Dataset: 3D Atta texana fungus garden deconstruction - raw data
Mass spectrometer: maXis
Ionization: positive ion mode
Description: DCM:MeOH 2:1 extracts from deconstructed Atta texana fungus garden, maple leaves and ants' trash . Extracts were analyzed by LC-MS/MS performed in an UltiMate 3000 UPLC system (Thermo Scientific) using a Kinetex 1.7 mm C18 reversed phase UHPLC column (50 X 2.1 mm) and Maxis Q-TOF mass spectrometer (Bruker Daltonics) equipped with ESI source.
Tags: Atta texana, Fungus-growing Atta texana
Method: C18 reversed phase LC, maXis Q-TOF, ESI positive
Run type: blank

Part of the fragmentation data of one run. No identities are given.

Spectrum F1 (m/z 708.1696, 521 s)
#mass  Rel. Int.
167.0599  7
223.0624  11
224.0607  7
225.0602  10
226.0547  3
227.0377  4
281.0495  3
282.0511  3
285.0121  6
286.0081  4
287.0078  4
299.0632  10
300.0674  14
301.0604  11
302.0574  5
303.0624  3
305.0190  6
355.0688  7
356.0690  8
357.0707  13
358.0692  11
359.0305  6
359.0662  7
360.0279  5
361.0277  16
362.0258  7
375.0810  3
708.1696  100

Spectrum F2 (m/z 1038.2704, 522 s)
#mass  Rel. Int.
149.0449  12
167.0540  48
221.0827  16
225.0437  43
226.0442  9
227.0375  7
239.0953  100
240.0946  19
281.0506  11
285.0088  18
299.0604  81
300.0620  28
301.0559  14
344.9796  8
355.0694  84
356.0722  27
357.0719  12
358.0648  8
359.0269  42
360.0312  16
361.0280  10
373.0781  12
415.0385  22
416.0309  9
417.0368  7
418.9990  9
429.0869  20
430.0841  10

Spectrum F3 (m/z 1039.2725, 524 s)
#mass  Rel. Int.
149.0457  12
167.0546  45
221.0842  14
225.0429  50
226.0471  11
239.0946  100
240.0945  23
241.0917  21
281.0498  12
285.0094  8
299.0605  85
300.0623  27
301.0612  13
303.0173  11
355.0704  90
356.0725  35
357.0659  26
359.0285  45
360.0301  13
361.0231  17
373.0810  12
415.0368  27
416.0362  13
417.0312  12
429.0866  25
430.0883  15
431.0827  9
503.1068  9

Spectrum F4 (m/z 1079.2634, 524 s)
#mass  Rel. Int.
167.0558  21
225.0452  15
239.0941  14
285.0160  14
299.0614  28
300.0610  29
301.0554  22
355.0683  76
356.0688  43
357.0677  76
358.0707  30
359.0278  28
360.0319  25
361.0265  42
371.1005  30
372.1038  19
373.0955  46
374.0959  16
375.0970  12
429.0852  32
430.0942  19
431.0862  28
432.0811  13
433.0827  14
446.1259  15
447.1233  15
1077.2659  91
1079.2610  100

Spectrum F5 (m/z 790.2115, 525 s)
#mass  Rel. Int.
167.0592  4
184.0727  100
185.0789  7
313.2372  11
481.2814  4
603.5329  5

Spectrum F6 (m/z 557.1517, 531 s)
#mass  Rel. Int.
167.0524  5
223.0620  15
224.0645  9
225.0440  22
226.0443  13
227.0375  12
228.0357  6
239.0945  5
241.0938  4
266.9992  3
282.0525  5
285.0094  14
286.0176  4
287.0084  13
288.0105  7
299.0618  14
300.0631  12
301.0615  19
302.0592  8
303.0163  7
305.0180  5
355.0735  4
356.0624  8
357.0688  15
358.0674  9
360.0325  5
361.0237  6
557.1492  100

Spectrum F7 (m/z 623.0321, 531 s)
#mass  Rel. Int.
269.9361  5
287.9468  5
289.9414  8
290.9265  5
331.9527  14
351.9564  7
353.9556  5
354.9442  4
373.9629  5
393.9709  19
413.9740  12
415.9717  11
455.9864  19
457.9816  5
475.9912  20
477.9884  35
540.0059  94
541.0120  12
558.0167  33
559.0254  4
620.1138  4
621.1169  4
623.0312  100

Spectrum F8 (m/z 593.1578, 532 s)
#mass  Rel. Int.
149.0443  9
167.0546  34
221.0839  10
223.0639  16
225.0431  34
239.0950  62
240.0957  13
241.0922  6
266.9994  13
268.9800  6
281.0522  11
283.0334  5
285.0093  90
286.0105  21
287.0080  10
299.0620  100
300.0622  23
301.0595  9
303.0200  21
304.0202  6
344.9762  14
355.0700  93
356.0703  29
357.0676  14
373.0803  10
400.9853  7
418.9959  24
419.9958  12

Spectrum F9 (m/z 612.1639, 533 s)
#mass  Rel. Int.
167.0542  5
223.0631  62
224.0646  12
225.0426  56
226.0441  10
227.0278  6
281.0509  10
285.0092  16
286.0110  4
297.0822  8
299.0614  100
300.0626  27
301.0591  13
303.0199  4
355.0696  52
356.0701  18
357.0683  11
373.0786  5

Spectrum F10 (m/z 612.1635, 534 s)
#mass  Rel. Int.
207.0317  4
223.0636  69
224.0634  15
225.0426  63
226.0448  12
227.0353  5
281.0520  12
285.0099  15
286.0120  4
297.0820  7
299.0618  100
300.0627  24
301.0600  11
303.0179  6
355.0695  47
356.0714  18
357.0687  9
373.0810  6

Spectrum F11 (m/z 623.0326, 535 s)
#mass  Rel. Int.
287.9475  5
289.9404  8
291.9382  4
309.9520  4
329.9562  4
331.9532  11
349.9675  4
351.9584  8
353.9495  5
373.9674  5
393.9699  24
395.9655  4
413.9734  14
414.9732  4
415.9713  12
455.9872  18
457.9785  6
475.9918  18
477.9915  38
478.9867  5
540.0057  100
541.0077  11
558.0168  34
623.0319  88

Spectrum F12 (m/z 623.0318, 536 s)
#mass  Rel. Int.
287.9485  4
289.9412  11
290.9309  6
291.9380  4
331.9532  15
351.9606  8
353.9561  7
371.9660  4
373.9611  6
391.9734  4
393.9720  26
395.9667  6
413.9755  22
415.9738  19
455.9880  23
457.9828  6
475.9916  24
477.9885  45
478.9854  7
540.0062  100
541.0121  11
558.0186  33
559.0186  5
623.0319  90

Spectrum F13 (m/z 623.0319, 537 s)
#mass  Rel. Int.
267.9431  5
269.9337  5
287.9477  5
289.9435  10
290.9277  5
291.9385  6
331.9527  15
333.9491  7
351.9611  10
353.9570  5
354.9449  4
373.9605  5
393.9726  28
395.9629  5
411.9824  4
413.9765  17
415.9706  16
455.9875  28
457.9822  8
475.9940  24
477.9890  41
478.9934  6
540.0064  100
541.0095  15
558.0173  37
559.0158  4
602.0223  4
623.0312  93

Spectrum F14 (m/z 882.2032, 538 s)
#mass  Rel. Int.
149.0438  17
167.0546  100
168.0562  20
221.0852  21
225.0428  30
239.0934  52
241.0982  15
285.0060  20
299.0595  44
301.0597  17
359.0323  30
418.9879  13
474.9886  20
478.9565  14
536.9675  15
594.9352  52
595.9398  37
596.9329  52
597.9371  23
608.9902  31
609.9937  19
610.9865  26
612.9444  22
670.9438  14
683.0063  32
684.0150  21
685.0142  20
685.9496  16

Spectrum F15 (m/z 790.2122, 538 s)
#mass  Rel. Int.
125.0850  4
167.0542  22
184.0733  100
185.0755  11
223.0621  14
225.0419  5
237.0794  7
239.0939  19
265.2531  5
299.0632  9
300.0594  5
355.0754  11
357.0674  5
359.0333  7
419.0090  5
474.9964  5
479.9587  4
523.5197  4
594.9482  6
598.9349  4
603.5377  7
616.9215  4
617.5498  5

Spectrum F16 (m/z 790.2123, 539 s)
#mass  Rel. Int.
167.0543  12
184.0730  100
185.0763  7
237.0779  7
239.1023  5
299.0599  11
355.0703  14
417.0385  5
419.0030  7

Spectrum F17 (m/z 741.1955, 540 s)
#mass  Rel. Int.
147.0655  5
149.0448  17
167.0551  33
221.0840  8
225.0427  21
239.0948  30
240.0961  6
281.0510  21
282.0516  5
285.0096  10
299.0614  100
300.0622  25
301.0598  13
341.0175  12
344.9760  16
345.9767  5
355.0695  18
356.0712  6
359.0281  52
360.0286  15
361.0266  9
415.0365  24
416.0372  9
417.0347  6
429.0884  9
503.1078  4

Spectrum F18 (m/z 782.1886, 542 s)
#mass  Rel. Int.
167.0553  4
223.0634  7
224.0638  3
225.0590  5
227.0412  2
285.0099  5
286.0105  3
287.0066  4
299.0630  10
300.0634  5
301.0595  10
302.0598  3
355.0702  13
356.0712  12
357.0681  19
358.0672  7
359.0274  7
359.0649  3
360.0301  6
361.0267  9
362.0281  3
371.0998  3
372.1010  3
373.0988  5
374.0938  2
431.0855  4
432.0858  2
782.1876  100

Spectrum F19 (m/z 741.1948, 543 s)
#mass  Rel. Int.
149.0452  11
167.0548  46
168.0546  6
225.0418  30
226.0406  6
239.0953  41
240.0964  9
281.0509  12
285.0114  7
299.0616  100
300.0615  28
301.0595  13
303.0206  4
341.0163  8
344.9757  18
345.9810  5
355.0683  20
356.0710  5
357.0687  5
359.0290  61
360.0267  17
361.0287  14
415.0367  18
416.0390  10
417.0377  6
429.0861  9

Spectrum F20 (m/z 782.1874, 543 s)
#mass  Rel. Int.
167.0548  5
169.0523  6
184.0730  11
223.0636  14
224.0606  6
225.0456  7
225.0625  5
285.0080  8
286.0108  7
287.0077  8
299.0618  18
300.0592  11
301.0579  18
302.0649  5
355.0721  19
356.0687  18
357.0663  27
358.0681  10
359.0319  12
359.0648  10
360.0348  5
361.0255  9
362.0313  8
373.0971  10
375.0782  6
431.0870  7
432.0834  7
782.1876  100

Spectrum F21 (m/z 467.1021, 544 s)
#mass  Rel. Int.
121.0950  1
135.1187  2
140.0708  1
151.0429  2
167.0559  3
168.0532  1
169.0530  1
184.1004  1
189.1658  1
204.1703  1
215.0611  1
224.0588  2
225.0577  2
226.0367  1
227.0368  2
256.2524  1
261.1080  1
268.9780  1
299.0605  2
302.0620  1
316.1602  1
334.1630  1
345.0019  1
359.0281  1
361.0250  3
362.0234  3
363.0184  3
467.1003  100

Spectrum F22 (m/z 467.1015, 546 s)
#mass  Rel. Int.
109.1041  1
130.0490  1
136.1305  2
168.0546  1
184.8825  1
209.0378  2
219.1404  1
225.0407  1
227.0357  4
228.0475  2
239.1256  1
244.2279  2
268.0111  1
284.8206  1
285.0096  1
308.3042  1
341.0183  1
344.0148  2
346.9894  1
359.0467  1
361.0229  4
361.8139  1
362.0352  1
386.2913  1
425.4092  1
467.1018  100

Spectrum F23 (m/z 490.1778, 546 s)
#mass  Rel. Int.
137.0972  4
223.0633  13
237.0798  100
238.0802  13
255.0910  4

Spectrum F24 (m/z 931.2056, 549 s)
#mass  Rel. Int.
167.0550  16
168.0593  15
223.0639  7
241.0952  10
285.0145  14
297.0840  7
299.0648  19
300.0605  11
301.0574  7
355.0708  40
356.0696  36
357.0678  24
358.0816  10
359.0259  27
360.0336  19
361.0262  22
371.1037  11
373.1040  11
416.0468  10
419.9886  7
429.0865  11
430.0857  7
431.0831  11
447.1050  6
668.9556  7
744.9763  11
807.0646  7
931.2010  100

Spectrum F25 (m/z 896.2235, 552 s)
#mass  Rel. Int.
147.0715  10
149.0421  13
163.0580  13
167.0544  100
181.0693  25
239.0957  69
240.0964  22
299.0606  16
355.0645  12
357.0576  10
420.9857  12
474.9943  12
485.5073  15
534.9652  20
535.9692  10
552.9783  11
608.9930  41
609.9991  33
610.9869  24
611.9955  15
612.9536  11
624.9785  17
625.9846  10
627.0036  11
713.0566  33
714.0588  17
730.0801  10
821.1332  11

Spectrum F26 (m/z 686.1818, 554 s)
#mass  Rel. Int.
167.0560  5
223.0632  77
224.0639  13
225.0429  42
226.0435  8
227.0370  4
281.0507  12
285.0092  22
286.0109  4
297.0818  14
299.0617  100
300.0625  22
301.0604  13
303.0186  6
355.0692  75
356.0700  24
357.0681  14
359.0275  18
360.0308  6
371.1004  12
372.1012  4
373.0822  8
429.0879  15
430.0893  6

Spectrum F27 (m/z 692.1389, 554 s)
#mass  Rel. Int.
223.0634  7
224.0641  4
225.0477  5
226.0435  3
227.0397  3
283.0472  1
285.0090  2
286.0089  1
287.0067  2
297.0836  1
299.0623  7
300.0613  8
301.0594  7
302.0628  3
303.0560  1
355.0700  3
356.0706  5
357.0677  8
358.0682  4
359.0658  2
360.0273  2
361.0295  2
362.0277  1
373.0987  1
375.0833  1
431.0883  2
432.0901  2
692.1370  100

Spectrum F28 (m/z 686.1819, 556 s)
#mass  Rel. Int.
167.0566  8
223.0638  86
224.0637  13
225.0440  47
226.0416  9
227.0402  7
237.0786  5
281.0546  14
285.0101  32
286.0091  9
287.0102  5
297.0815  7
299.0616  100
300.0629  23
301.0615  15
303.0202  7
355.0700  73
356.0690  27
357.0668  16
359.0294  36
360.0287  9
361.0216  5
371.1006  15
372.1016  4
373.0817  9
374.0791  5
429.0858  13
430.0824  5

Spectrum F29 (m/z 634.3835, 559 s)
#mass  Rel. Int.
234.9402  22
252.9491  100
253.9494  13
254.9488  7
276.9872  11

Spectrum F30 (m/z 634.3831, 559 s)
#mass  Rel. Int.
234.9386  16
252.9498  100
253.9490  10
254.9491  9
276.9862  9
